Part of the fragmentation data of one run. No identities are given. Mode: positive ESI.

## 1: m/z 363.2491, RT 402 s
mz = np.array([105.0657, 126.0634, 137.0902, 139.0688, 151.1115, 152.0790, 191.1011, 219.2075, 294.3140, 323.1760, 324.1888, 336.3146, 361.3348, 363.2441])
abundance = np.array([170, 334, 163, 404, 185, 135, 130, 141, 134, 147, 135, 215, 310, 999])

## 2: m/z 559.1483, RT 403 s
mz = np.array([207.0295, 223.0594, 224.0619, 225.0399, 226.0406, 227.0347, 228.0267, 281.0504, 282.0491, 299.0585, 300.0589, 301.0560, 302.0570, 559.1481])
abundance = np.array([63, 613, 270, 999, 308, 202, 54, 103, 67, 949, 434, 329, 91, 445])

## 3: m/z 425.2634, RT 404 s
mz = np.array([105.0654, 127.0077, 189.0172, 235.1504, 323.1903, 324.3197, 341.2024, 363.2118, 363.2511, 390.3306, 391.3562, 392.3669, 422.3598, 425.2653])
abundance = np.array([61, 46, 46, 44, 90, 48, 55, 73, 114, 61, 62, 43, 65, 999])

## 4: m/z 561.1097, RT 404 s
mz = np.array([184.0662, 223.0604, 224.0533, 225.0417, 226.0370, 227.0399, 299.0656, 300.0639, 300.9973, 301.0538, 302.0557, 357.0706, 559.1407, 561.1086])
abundance = np.array([14, 28, 16, 52, 39, 49, 49, 36, 14, 77, 16, 14, 67, 999])

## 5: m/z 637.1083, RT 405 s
mz = np.array([135.0914, 140.0654, 141.0160, 165.0966, 183.0669, 184.0691, 301.1439, 309.1950, 321.2341, 526.2891, 634.3992, 635.1177, 635.4665, 637.1061])
abundance = np.array([23, 22, 35, 22, 35, 26, 26, 35, 28, 21, 26, 22, 24, 999])

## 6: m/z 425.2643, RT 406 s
mz = np.array([121.0983, 179.0706, 188.1202, 239.1814, 267.2804, 323.1827, 340.1932, 354.2978, 363.2481, 364.2721, 406.3321, 407.3307, 423.2757, 425.2624])
abundance = np.array([56, 49, 34, 34, 47, 42, 31, 33, 157, 36, 33, 35, 31, 999])

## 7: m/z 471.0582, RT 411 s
mz = np.array([167.0543, 184.0711, 227.0328, 326.9579, 328.9681, 344.9745, 345.9764, 346.9189, 346.9750, 347.9731, 361.0310, 415.0431, 417.0442, 471.0559])
abundance = np.array([108, 165, 100, 133, 89, 882, 252, 93, 328, 97, 116, 105, 90, 999])

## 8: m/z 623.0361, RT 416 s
mz = np.array([331.9489, 351.9571, 393.9690, 413.9768, 415.9717, 455.9868, 475.9889, 477.9899, 540.0060, 541.0098, 558.0161, 620.1168, 621.0763, 623.0339])
abundance = np.array([105, 94, 308, 99, 143, 218, 173, 406, 884, 73, 245, 89, 506, 999])

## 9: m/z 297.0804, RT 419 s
mz = np.array([225.0408, 226.0437, 227.0259, 247.0060, 248.9857, 265.0172, 266.9980, 267.9978, 268.9957, 281.0485, 282.0507, 283.0284, 284.0284, 285.0233])
abundance = np.array([340, 49, 72, 41, 55, 117, 569, 139, 75, 158, 43, 999, 287, 127])

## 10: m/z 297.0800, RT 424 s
mz = np.array([225.0403, 226.0413, 227.0220, 248.9832, 265.0165, 266.0178, 266.9972, 267.9974, 268.9955, 281.0497, 282.0506, 283.0281, 284.0287, 285.0264])
abundance = np.array([299, 72, 69, 44, 129, 49, 543, 115, 69, 171, 43, 999, 303, 158])

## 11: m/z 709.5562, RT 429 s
mz = np.array([351.2277, 353.2636, 354.2667, 355.2723, 377.2651, 379.2793, 380.2829, 381.2858])
abundance = np.array([32, 999, 202, 26, 31, 878, 202, 29])

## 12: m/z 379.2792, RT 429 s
mz = np.array([95.0812, 107.0808, 113.0382, 119.0765, 135.1148, 147.1092, 157.1004, 175.1448, 191.0716, 269.2458, 338.3157, 361.2558, 377.2649, 379.2844])
abundance = np.array([84, 58, 54, 87, 79, 63, 114, 56, 62, 56, 56, 56, 185, 999])

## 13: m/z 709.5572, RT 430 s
mz = np.array([351.2304, 353.2634, 354.2671, 355.2703, 377.2647, 379.2792, 380.2817, 381.2856])
abundance = np.array([20, 919, 195, 27, 22, 999, 224, 36])

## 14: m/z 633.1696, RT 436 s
mz = np.array([223.0609, 224.0624, 225.0422, 226.0402, 227.0340, 299.0588, 300.0609, 301.0562, 355.0639, 356.0623, 357.0649, 485.0955, 486.1149, 633.1653])
abundance = np.array([45, 23, 49, 33, 18, 153, 55, 45, 40, 27, 25, 26, 22, 999])

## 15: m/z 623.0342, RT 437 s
mz = np.array([289.9429, 331.9545, 351.9590, 393.9687, 413.9800, 415.9712, 455.9856, 457.9761, 475.9924, 477.9901, 540.0048, 558.0142, 621.0823, 623.0347])
abundance = np.array([89, 112, 97, 216, 162, 137, 190, 90, 239, 277, 955, 270, 399, 999])

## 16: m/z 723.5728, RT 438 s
mz = np.array([184.0675, 364.2684, 364.2918, 365.2758, 367.2790, 368.2789, 369.2125, 369.2899, 373.2087, 375.2328, 379.2788, 380.2816, 381.2832, 391.2726])
abundance = np.array([27, 13, 27, 22, 374, 51, 17, 45, 45, 26, 999, 210, 26, 12])

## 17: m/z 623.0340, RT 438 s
mz = np.array([331.9489, 351.9603, 393.9680, 413.9786, 415.9693, 455.9866, 457.9822, 475.9915, 477.9896, 540.0056, 541.0081, 558.0156, 621.0829, 623.0313])
abundance = np.array([101, 141, 231, 163, 203, 201, 94, 299, 415, 999, 126, 378, 362, 973])

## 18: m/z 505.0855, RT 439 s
mz = np.array([149.0407, 167.0517, 168.0535, 225.0412, 344.9727, 400.9819, 401.9808, 402.9666, 403.9650, 404.9608, 418.9927, 419.9936, 420.9943, 421.9888])
abundance = np.array([108, 559, 63, 49, 44, 237, 90, 209, 74, 43, 999, 397, 236, 52])

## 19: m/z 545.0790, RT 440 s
mz = np.array([140.0643, 149.1132, 167.0536, 167.1084, 168.0509, 175.1295, 184.0671, 418.9907, 419.9910, 420.9947, 421.9922, 487.2768, 543.1114, 545.0781])
abundance = np.array([45, 53, 62, 51, 61, 47, 49, 54, 92, 239, 142, 107, 239, 999])

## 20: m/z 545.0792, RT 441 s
mz = np.array([149.0580, 163.1067, 163.1380, 167.0523, 184.0676, 225.0434, 267.1197, 339.2220, 341.3005, 361.0352, 421.0028, 487.2775, 543.1129, 545.0834])
abundance = np.array([53, 52, 53, 47, 98, 77, 75, 50, 100, 57, 82, 116, 421, 999])

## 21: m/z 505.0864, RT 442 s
mz = np.array([149.0399, 167.0525, 168.0524, 225.0386, 299.0569, 344.9741, 400.9801, 401.9860, 402.9638, 403.9638, 404.9667, 418.9934, 419.9938, 420.9948])
abundance = np.array([148, 419, 81, 94, 253, 86, 130, 126, 189, 82, 85, 999, 347, 310])

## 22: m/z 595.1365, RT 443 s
mz = np.array([184.0666, 223.0621, 224.0622, 225.0415, 226.0443, 227.0342, 281.0510, 285.0059, 299.0591, 300.0584, 301.0589, 355.0674, 356.0652, 357.0583])
abundance = np.array([50, 290, 58, 474, 74, 43, 114, 157, 999, 267, 159, 301, 89, 48])

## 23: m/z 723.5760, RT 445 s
mz = np.array([184.0682, 339.2849, 365.2643, 367.1998, 367.2811, 368.2862, 373.2058, 375.2242, 379.2803, 380.2856, 381.2868, 392.3091, 393.3183, 405.2896])
abundance = np.array([47, 31, 25, 25, 441, 90, 61, 162, 999, 235, 54, 56, 32, 39])

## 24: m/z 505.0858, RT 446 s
mz = np.array([149.0401, 167.0526, 168.0564, 225.0408, 299.0587, 344.9737, 400.9830, 401.9812, 402.9641, 403.9692, 418.9931, 419.9934, 420.9932, 421.9904])
abundance = np.array([108, 504, 71, 51, 110, 53, 249, 92, 177, 67, 999, 380, 217, 54])

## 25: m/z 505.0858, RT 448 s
mz = np.array([149.0426, 167.0528, 168.0531, 169.0478, 299.0592, 300.0603, 344.9832, 400.9854, 401.9862, 402.9674, 418.9942, 419.9945, 420.9898, 421.9911])
abundance = np.array([126, 569, 81, 62, 165, 77, 76, 312, 155, 230, 999, 379, 178, 48])

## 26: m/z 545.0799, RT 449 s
mz = np.array([104.0875, 104.1056, 146.9795, 184.0756, 225.0485, 227.0349, 346.9753, 418.9863, 420.9901, 421.9912, 422.9912, 487.2769, 543.1115, 545.0777])
abundance = np.array([19, 34, 17, 19, 13, 21, 13, 13, 18, 18, 17, 69, 47, 999])

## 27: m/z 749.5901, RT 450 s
mz = np.array([167.0488, 184.0668, 223.0635, 344.9763, 375.2267, 379.2797, 380.2841, 381.2879, 393.2957, 394.3013, 395.3029, 405.2940, 406.2978, 747.4822])
abundance = np.array([31, 97, 39, 28, 78, 949, 233, 59, 999, 249, 88, 89, 24, 32])

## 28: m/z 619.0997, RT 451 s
mz = np.array([331.9468, 351.9545, 393.9707, 413.9756, 415.9692, 455.9871, 457.9853, 475.9917, 477.9903, 478.9862, 540.0060, 541.0123, 558.0114, 619.0920])
abundance = np.array([121, 88, 185, 166, 120, 152, 66, 203, 380, 57, 999, 64, 316, 789])

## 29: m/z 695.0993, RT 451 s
mz = np.array([223.0585, 225.0442, 327.2297, 339.2815, 340.2894, 353.2603, 365.2608, 365.2987, 366.3022, 367.2801, 379.2783, 381.2970, 693.1326, 695.0999])
abundance = np.array([55, 53, 65, 278, 48, 94, 108, 364, 87, 107, 128, 96, 304, 999])

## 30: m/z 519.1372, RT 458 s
mz = np.array([149.0406, 167.0513, 168.0534, 225.0400, 239.0931, 281.0483, 283.0276, 299.0594, 300.0602, 301.0569, 344.9731, 345.9720, 359.0265, 415.0370])
abundance = np.array([94, 496, 52, 162, 102, 105, 84, 999, 311, 141, 219, 67, 80, 50])

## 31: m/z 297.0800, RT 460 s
mz = np.array([225.0403, 226.0404, 227.0147, 247.0105, 248.9867, 265.0187, 266.9953, 267.9985, 268.9910, 281.0486, 282.0500, 283.0282, 284.0295, 285.0218])
abundance = np.array([332, 63, 49, 43, 53, 106, 492, 131, 70, 150, 57, 999, 275, 135])

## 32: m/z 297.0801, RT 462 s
mz = np.array([225.0398, 226.0450, 227.0260, 247.0122, 248.9862, 265.0175, 266.0160, 266.9996, 267.9987, 269.0011, 281.0486, 283.0278, 284.0298, 285.0246])
abundance = np.array([315, 69, 81, 65, 56, 129, 47, 559, 147, 59, 162, 999, 344, 180])

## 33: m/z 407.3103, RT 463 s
mz = np.array([107.0825, 119.0843, 163.1449, 167.0474, 184.0713, 225.0457, 226.0282, 228.0128, 264.2620, 299.0659, 301.0471, 360.3179, 405.3163, 407.3142])
abundance = np.array([62, 68, 47, 62, 221, 108, 52, 49, 84, 111, 51, 148, 52, 999])

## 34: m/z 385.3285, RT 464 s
mz = np.array([95.0800, 97.0936, 107.0795, 109.0957, 121.0959, 123.1130, 135.1130, 149.1271, 167.0521, 275.2712, 283.0311, 293.2817, 299.0595, 367.3189])
abundance = np.array([482, 280, 232, 365, 811, 406, 662, 308, 999, 628, 300, 675, 825, 298])

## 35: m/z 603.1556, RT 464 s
mz = np.array([167.0503, 184.0691, 223.0636, 224.0642, 225.0458, 226.0485, 227.0421, 228.0436, 299.0580, 300.0688, 301.0609, 422.0000, 422.9931, 603.1559])
abundance = np.array([22, 70, 56, 31, 85, 39, 40, 17, 62, 39, 88, 30, 22, 999])

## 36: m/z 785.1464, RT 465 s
mz = np.array([184.0704, 185.0716, 357.0598, 359.0332, 361.0196, 403.2521, 783.1331, 783.1883, 785.1461])
abundance = np.array([999, 49, 12, 12, 12, 10, 20, 29, 526])

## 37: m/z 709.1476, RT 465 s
mz = np.array([184.0638, 223.0608, 225.0525, 299.0623, 300.0599, 301.0592, 327.2231, 353.2641, 355.0698, 356.0728, 357.0675, 358.0592, 707.1173, 709.1467])
abundance = np.array([26, 34, 29, 44, 21, 41, 45, 24, 29, 27, 50, 27, 25, 999])

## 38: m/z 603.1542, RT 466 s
mz = np.array([104.0998, 169.0551, 184.0723, 223.0645, 225.0366, 226.0376, 227.0384, 297.1855, 299.0572, 301.0555, 416.9650, 461.9324, 544.3406, 603.1547])
abundance = np.array([85, 40, 243, 51, 49, 38, 69, 40, 61, 91, 36, 38, 61, 999])

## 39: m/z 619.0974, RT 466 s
mz = np.array([125.9875, 167.0535, 289.9460, 331.9562, 393.9756, 413.9758, 415.9706, 455.9857, 475.9960, 477.9879, 540.0028, 558.0168, 617.1675, 619.0980])
abundance = np.array([52, 59, 53, 45, 110, 91, 60, 108, 98, 245, 506, 183, 273, 999])

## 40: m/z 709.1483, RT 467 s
mz = np.array([184.0687, 223.0636, 224.0623, 225.0401, 299.0625, 300.0588, 301.0530, 353.2332, 355.0648, 356.0621, 357.0644, 359.0293, 707.1869, 709.1474])
abundance = np.array([22, 43, 21, 20, 56, 21, 25, 19, 19, 33, 28, 18, 228, 999])

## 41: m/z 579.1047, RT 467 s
mz = np.array([104.1011, 149.0390, 167.0533, 168.0536, 184.0706, 225.0418, 239.0871, 299.0582, 300.0604, 359.0291, 361.0186, 418.9943, 419.9987, 475.0017])
abundance = np.array([94, 198, 999, 188, 412, 170, 187, 283, 106, 188, 94, 255, 100, 209])

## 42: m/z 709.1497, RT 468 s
mz = np.array([223.0632, 224.0631, 225.0440, 226.0455, 299.0607, 300.0631, 301.0576, 355.0666, 356.0717, 357.0634, 358.0673, 361.0271, 707.1857, 709.1475])
abundance = np.array([26, 13, 14, 9, 27, 16, 18, 18, 18, 27, 10, 11, 309, 999])

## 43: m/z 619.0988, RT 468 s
mz = np.array([331.9523, 351.9632, 393.9693, 413.9741, 415.9728, 455.9455, 455.9867, 457.9805, 475.9987, 477.9889, 540.0077, 558.0197, 617.1742, 619.0974])
abundance = np.array([144, 126, 237, 159, 110, 95, 228, 113, 210, 401, 985, 374, 398, 999])

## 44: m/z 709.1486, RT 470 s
mz = np.array([223.0593, 224.0627, 225.0478, 299.0598, 300.0625, 301.0570, 355.0655, 356.0680, 357.0659, 358.0702, 431.0865, 707.0275, 707.1866, 709.1480])
abundance = np.array([23, 12, 14, 25, 17, 24, 21, 22, 31, 11, 9, 9, 283, 999])

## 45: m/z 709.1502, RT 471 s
mz = np.array([223.0604, 224.0632, 225.0411, 285.0074, 299.0621, 301.0585, 355.0669, 356.0675, 357.0668, 358.0665, 359.0256, 361.0224, 707.1863, 709.1511])
abundance = np.array([21, 11, 14, 10, 16, 14, 27, 25, 38, 14, 10, 12, 694, 999])

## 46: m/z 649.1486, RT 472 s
mz = np.array([184.0670, 224.0693, 225.0282, 227.0364, 284.0356, 299.0548, 300.0633, 301.0544, 313.2626, 355.0687, 357.0649, 645.4428, 647.1830, 649.1463])
abundance = np.array([53, 62, 72, 87, 51, 153, 82, 103, 64, 87, 84, 51, 226, 999])

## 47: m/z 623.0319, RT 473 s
mz = np.array([289.9419, 331.9534, 393.9683, 413.9767, 415.9709, 455.9834, 475.9974, 477.9906, 540.0059, 541.0146, 558.0181, 620.1002, 621.1054, 623.0320])
abundance = np.array([85, 136, 219, 81, 104, 223, 259, 339, 999, 133, 289, 119, 186, 842])

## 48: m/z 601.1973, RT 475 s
mz = np.array([167.0520, 223.0655, 224.0648, 225.0381, 226.0427, 227.0314, 299.0607, 300.0586, 301.0628, 355.0699, 359.0276, 397.3694, 517.3181, 601.1949])
abundance = np.array([43, 225, 47, 218, 97, 49, 260, 75, 60, 42, 50, 47, 102, 999])

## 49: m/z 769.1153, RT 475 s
mz = np.array([184.0401, 184.0721, 200.9527, 223.0656, 299.0619, 395.3144, 407.2993, 409.3156, 416.0403, 418.9972, 627.5266, 767.0889, 767.1554, 769.1161])
abundance = np.array([31, 190, 29, 29, 40, 43, 28, 55, 66, 43, 30, 96, 324, 999])

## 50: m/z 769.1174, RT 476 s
mz = np.array([184.0704, 223.0665, 226.0440, 300.0518, 344.9692, 381.3015, 407.2873, 409.3383, 413.2632, 420.9894, 710.1613, 767.0339, 767.1515, 769.1160])
abundance = np.array([221, 30, 22, 30, 28, 36, 26, 59, 21, 32, 23, 29, 421, 999])

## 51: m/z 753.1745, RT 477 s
mz = np.array([167.0446, 184.0702, 225.0458, 359.0377, 367.3187, 379.2859, 381.2967, 388.3239, 395.3098, 407.3045, 409.3348, 751.1272, 751.2079, 753.1746])
abundance = np.array([48, 84, 45, 48, 74, 57, 51, 76, 94, 51, 67, 71, 196, 999])

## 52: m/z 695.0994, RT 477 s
mz = np.array([146.9794, 239.0944, 367.3117, 514.3672, 514.4600, 515.4478, 638.3954, 638.4511, 691.4224, 692.4054, 693.0014, 693.1232, 693.4300, 695.0983])
abundance = np.array([78, 54, 90, 65, 389, 77, 48, 238, 135, 138, 54, 599, 52, 999])

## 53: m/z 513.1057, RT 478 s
mz = np.array([208.0620, 209.1347, 213.1596, 227.0402, 256.2586, 283.2668, 319.2416, 462.2612, 478.3795, 511.0893, 511.1884, 511.3187, 511.4146, 513.1079])
abundance = np.array([56, 33, 70, 32, 52, 110, 49, 45, 36, 35, 46, 36, 42, 999])

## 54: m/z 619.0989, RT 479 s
mz = np.array([289.9444, 331.9544, 333.9476, 393.9704, 413.9700, 415.9664, 455.9838, 457.9878, 475.9959, 477.9857, 540.0028, 558.0199, 617.1352, 619.0992])
abundance = np.array([30, 57, 30, 97, 65, 43, 82, 30, 73, 125, 367, 128, 852, 999])

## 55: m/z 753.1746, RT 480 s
mz = np.array([184.0697, 223.0654, 224.0603, 299.0497, 361.0305, 367.3166, 407.3123, 409.3202, 417.0398, 475.0011, 609.9805, 751.1678, 751.2126, 753.1685])
abundance = np.array([63, 34, 30, 43, 23, 98, 36, 43, 32, 22, 25, 67, 72, 999])

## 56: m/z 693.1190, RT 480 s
mz = np.array([167.0496, 184.0683, 223.0560, 224.0588, 225.0487, 282.2807, 300.0612, 478.9688, 514.4446, 691.0988, 691.1793, 691.3762, 691.4552, 693.1180])
abundance = np.array([140, 52, 50, 50, 59, 74, 57, 55, 77, 69, 53, 52, 71, 999])

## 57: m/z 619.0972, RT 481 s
mz = np.array([167.0512, 293.2778, 331.9502, 393.9665, 413.9724, 415.9779, 455.9795, 475.9964, 477.9893, 540.0029, 541.0089, 558.0201, 617.1378, 619.0969])
abundance = np.array([12, 14, 29, 36, 27, 26, 38, 39, 80, 177, 16, 51, 104, 999])

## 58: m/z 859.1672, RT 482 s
mz = np.array([146.9768, 167.0405, 167.0582, 184.0670, 223.0569, 299.0578, 300.0603, 355.0638, 356.0652, 357.0676, 373.0822, 395.0838, 857.2098, 859.1675])
abundance = np.array([23, 18, 20, 47, 25, 17, 17, 39, 22, 17, 18, 19, 194, 999])

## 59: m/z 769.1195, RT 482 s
mz = np.array([184.0703, 299.0634, 367.3137, 409.3163, 411.0957, 491.0590, 767.1508, 769.1271])
abundance = np.array([30, 11, 28, 11, 13, 10, 999, 766])

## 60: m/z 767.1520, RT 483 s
mz = np.array([167.0539, 184.0698, 185.0697, 239.0884, 299.0594, 344.9784, 367.3142, 379.2759, 409.3295, 411.0840, 415.0353, 416.0329, 419.0014, 767.1522])
abundance = np.array([24, 38, 13, 16, 17, 13, 16, 18, 17, 18, 17, 14, 17, 999])

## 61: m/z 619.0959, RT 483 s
mz = np.array([331.9498, 351.9503, 393.9689, 413.9688, 415.9744, 455.9835, 475.9921, 477.9886, 478.9917, 540.0073, 541.0103, 558.0156, 617.1395, 619.0977])
abundance = np.array([15, 17, 46, 16, 22, 35, 29, 52, 15, 166, 13, 52, 51, 999])

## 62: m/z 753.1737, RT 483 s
mz = np.array([140.0585, 184.0732, 223.0532, 355.2505, 367.3195, 393.3266, 409.3352, 619.0997, 695.1064, 751.1276, 751.2099, 751.4028, 751.4625, 753.1764])
abundance = np.array([46, 51, 40, 71, 35, 43, 41, 40, 49, 60, 56, 43, 43, 999])

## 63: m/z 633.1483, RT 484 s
mz = np.array([223.0607, 225.0468, 285.0054, 286.0086, 287.0036, 299.0601, 300.0590, 301.0571, 355.0666, 356.0673, 357.0656, 358.0635, 361.0224, 633.1472])
abundance = np.array([26, 20, 16, 13, 18, 24, 13, 26, 27, 26, 53, 16, 15, 999])

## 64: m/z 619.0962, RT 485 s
mz = np.array([167.0529, 329.9483, 331.9497, 393.9705, 413.9715, 415.9672, 455.9898, 475.9876, 477.9882, 540.0057, 541.0070, 558.0137, 617.1327, 619.0976])
abundance = np.array([27, 26, 36, 61, 50, 46, 66, 79, 126, 281, 29, 121, 71, 999])

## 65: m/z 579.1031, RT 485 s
mz = np.array([149.0403, 167.0524, 168.0517, 184.0682, 225.0371, 239.0878, 285.0059, 299.0612, 303.0239, 355.0672, 359.0259, 418.9924, 419.9839, 474.9983])
abundance = np.array([143, 999, 152, 199, 187, 232, 305, 559, 166, 202, 230, 365, 132, 139])

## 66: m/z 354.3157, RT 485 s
mz = np.array([131.0813, 170.1446, 184.0701, 266.9959, 267.9988, 268.9714, 269.9867, 270.9661, 285.0090, 286.0072, 287.0018, 303.0166, 304.0167, 324.9732])
abundance = np.array([38, 38, 38, 320, 45, 278, 60, 51, 999, 284, 115, 351, 67, 41])

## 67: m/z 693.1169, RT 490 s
mz = np.array([167.0517, 225.0422, 301.0552, 417.0330, 418.9908, 419.9997, 420.9893, 633.1516, 634.1487, 635.1458, 636.1433, 637.1357, 691.1601, 693.1157])
abundance = np.array([28, 24, 17, 16, 17, 18, 21, 185, 95, 83, 38, 16, 26, 999])

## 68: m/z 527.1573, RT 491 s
mz = np.array([167.0532, 169.0494, 184.0626, 223.0578, 225.0394, 226.0396, 227.0379, 344.9961, 359.0296, 360.0262, 361.0259, 362.0243, 363.0245, 527.1569])
abundance = np.array([15, 11, 9, 9, 18, 13, 18, 14, 18, 22, 70, 31, 13, 999])

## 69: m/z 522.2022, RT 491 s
mz = np.array([149.0407, 167.0522, 223.0618, 225.0403, 226.0418, 299.0582, 300.0594, 341.0149, 342.9953, 359.0266, 360.0271, 361.0255, 429.0872, 430.0880])
abundance = np.array([82, 419, 226, 457, 93, 208, 61, 132, 107, 999, 290, 181, 125, 56])

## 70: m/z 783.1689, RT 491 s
mz = np.array([146.9789, 184.0708, 223.0623, 299.0599, 301.0641, 355.0639, 356.0619, 393.2957, 413.2711, 599.4456, 723.4166, 781.1245, 781.2145, 783.1671])
abundance = np.array([24, 482, 55, 33, 25, 33, 26, 19, 27, 17, 17, 19, 22, 999])

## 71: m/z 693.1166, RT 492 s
mz = np.array([167.0526, 224.0542, 299.0574, 301.0595, 420.9899, 534.9751, 535.9783, 633.1512, 634.1564, 635.1611, 636.1237, 691.1151, 691.1639, 693.1153])
abundance = np.array([22, 22, 29, 23, 24, 24, 20, 103, 58, 28, 26, 18, 24, 999])

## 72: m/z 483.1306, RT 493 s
mz = np.array([223.0539, 224.0640, 225.0434, 226.0641, 227.0320, 241.0946, 299.0573, 300.0677, 301.0626, 302.0622, 382.3639, 480.5539, 481.3569, 483.1299])
abundance = np.array([91, 40, 54, 33, 37, 45, 85, 52, 107, 37, 69, 99, 44, 999])

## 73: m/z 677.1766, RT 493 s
mz = np.array([124.9970, 167.0517, 184.0694, 185.0734, 223.0558, 225.0396, 226.0382, 299.0616, 300.0579, 301.0579, 355.0620, 356.0719, 357.0655, 677.1746])
abundance = np.array([28, 37, 891, 48, 22, 28, 23, 67, 48, 62, 22, 25, 22, 999])

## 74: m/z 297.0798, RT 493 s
mz = np.array([225.0401, 227.0277, 229.0006, 265.0226, 266.9960, 267.9868, 268.9893, 281.0161, 281.0516, 282.9685, 283.0305, 284.0261, 285.0221, 286.0325])
abundance = np.array([356, 96, 71, 118, 501, 101, 87, 72, 155, 80, 999, 233, 282, 96])

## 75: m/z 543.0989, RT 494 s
mz = np.array([167.0512, 223.0589, 224.0642, 225.0448, 226.0373, 227.0259, 227.0456, 242.2100, 299.0531, 300.0629, 301.0509, 527.4053, 541.1378, 543.0994])
abundance = np.array([21, 31, 41, 52, 33, 36, 46, 16, 28, 28, 37, 22, 43, 999])

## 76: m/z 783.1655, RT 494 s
mz = np.array([184.0703, 223.0600, 224.0633, 225.0390, 299.0590, 300.0589, 301.0545, 355.0684, 356.0714, 357.0683, 359.0270, 430.0876, 431.0797, 783.1656])
abundance = np.array([86, 17, 10, 10, 27, 17, 14, 23, 21, 22, 12, 10, 9, 999])

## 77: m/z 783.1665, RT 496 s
mz = np.array([184.0685, 223.0609, 224.0601, 225.0477, 299.0580, 300.0585, 301.0563, 355.0660, 356.0687, 357.0677, 358.0708, 360.0247, 781.2015, 783.1673])
abundance = np.array([55, 21, 12, 14, 20, 12, 9, 23, 22, 24, 9, 8, 57, 999])

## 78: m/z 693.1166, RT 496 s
mz = np.array([167.0528, 223.0600, 225.0535, 299.0633, 362.0218, 417.0220, 421.0023, 561.2529, 633.1465, 634.1490, 635.1456, 691.0240, 691.1926, 693.1169])
abundance = np.array([18, 15, 15, 25, 14, 14, 17, 15, 60, 37, 40, 24, 386, 999])

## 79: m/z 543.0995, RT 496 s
mz = np.array([103.0735, 184.0704, 213.1610, 225.0424, 226.0385, 227.0412, 271.2005, 271.2320, 271.2588, 299.0702, 321.2926, 540.5033, 540.5486, 543.0995])
abundance = np.array([27, 62, 34, 50, 44, 53, 28, 40, 124, 37, 27, 27, 34, 999])

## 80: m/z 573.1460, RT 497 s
mz = np.array([223.0613, 225.0406, 227.0328, 237.0761, 238.0776, 239.0734, 240.0760, 299.0602, 300.0582, 301.0576, 302.0560, 357.0671, 571.1855, 573.1445])
abundance = np.array([27, 29, 20, 55, 26, 39, 18, 38, 33, 50, 18, 26, 83, 999])

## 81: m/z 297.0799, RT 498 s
mz = np.array([225.0414, 226.0412, 227.0227, 247.0131, 265.0167, 266.9968, 267.9955, 268.9887, 281.0472, 282.0471, 282.9714, 283.0266, 284.0264, 285.0232])
abundance = np.array([529, 121, 83, 88, 131, 589, 131, 80, 157, 66, 82, 999, 257, 232])

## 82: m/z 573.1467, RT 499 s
mz = np.array([223.0634, 225.0421, 227.0283, 237.0742, 238.0744, 239.0744, 299.0229, 299.0630, 300.0593, 301.0589, 304.0158, 357.0700, 571.1865, 573.1467])
abundance = np.array([33, 28, 26, 57, 42, 65, 28, 75, 30, 79, 21, 23, 169, 999])

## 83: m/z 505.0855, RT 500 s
mz = np.array([149.0420, 167.0523, 168.0553, 299.0590, 300.0591, 344.9689, 400.9830, 401.9915, 402.9663, 403.9578, 418.9949, 419.9966, 420.9897, 421.9893])
abundance = np.array([196, 671, 117, 102, 72, 79, 217, 83, 297, 72, 999, 304, 254, 74])

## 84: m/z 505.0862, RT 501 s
mz = np.array([149.0393, 167.0526, 168.0550, 299.0616, 344.9825, 400.9838, 401.9840, 402.9651, 403.9533, 404.9527, 418.9952, 419.9915, 420.9909, 421.9788])
abundance = np.array([61, 579, 99, 336, 42, 150, 137, 237, 49, 55, 999, 390, 239, 59])

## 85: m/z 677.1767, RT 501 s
mz = np.array([124.9960, 134.9964, 184.0336, 184.0697, 185.0756, 200.9507, 225.0516, 299.0673, 300.0666, 301.0528, 357.0560, 540.4166, 675.2113, 677.1736])
abundance = np.array([26, 32, 76, 943, 72, 26, 31, 53, 27, 57, 31, 28, 93, 999])

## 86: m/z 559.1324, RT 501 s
mz = np.array([109.0612, 225.0336, 225.0621, 284.9904, 285.0485, 299.0557, 300.0540, 304.0309, 355.0661, 357.0803, 427.2909, 557.2561, 557.4144, 559.1304])
abundance = np.array([65, 97, 76, 88, 48, 46, 56, 51, 66, 66, 54, 51, 54, 999])

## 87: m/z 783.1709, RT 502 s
mz = np.array([146.9779, 184.0701, 223.0591, 225.0451, 299.0579, 300.0600, 301.0616, 355.0706, 356.0713, 360.0315, 361.0326, 781.0314, 781.2039, 783.1698])
abundance = np.array([14, 220, 11, 14, 25, 14, 11, 13, 19, 17, 14, 21, 520, 999])

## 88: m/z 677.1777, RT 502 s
mz = np.array([184.0703, 185.0689, 186.0770, 223.0632, 226.0506, 299.0754, 301.0612, 356.0650, 357.0678, 402.3132, 540.4128, 674.1858, 675.2171, 677.1768])
abundance = np.array([947, 60, 36, 41, 30, 39, 72, 28, 42, 40, 36, 28, 639, 999])

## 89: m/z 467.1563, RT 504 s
mz = np.array([167.0536, 181.0713, 224.0700, 225.0368, 226.0444, 227.0387, 237.0719, 238.0806, 239.0731, 240.0761, 299.0610, 301.0497, 303.0509, 401.3022])
abundance = np.array([332, 282, 393, 314, 347, 371, 405, 654, 999, 371, 334, 452, 330, 290])

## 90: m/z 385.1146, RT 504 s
mz = np.array([149.0409, 163.0549, 164.0604, 167.0507, 168.0561, 169.0379, 181.0668, 182.0654, 237.0793, 283.0317, 284.0273, 299.0583, 300.0630, 301.0505])
abundance = np.array([174, 152, 46, 967, 91, 65, 999, 125, 127, 213, 46, 764, 136, 116])

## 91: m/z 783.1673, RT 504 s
mz = np.array([146.9780, 167.0507, 184.0692, 223.0613, 225.0451, 299.0598, 301.0610, 355.0577, 356.0782, 359.0294, 780.2342, 781.0117, 781.2043, 783.1703])
abundance = np.array([18, 18, 385, 35, 19, 22, 15, 18, 15, 18, 15, 14, 484, 999])

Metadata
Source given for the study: animalia
MS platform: maXis
Preparation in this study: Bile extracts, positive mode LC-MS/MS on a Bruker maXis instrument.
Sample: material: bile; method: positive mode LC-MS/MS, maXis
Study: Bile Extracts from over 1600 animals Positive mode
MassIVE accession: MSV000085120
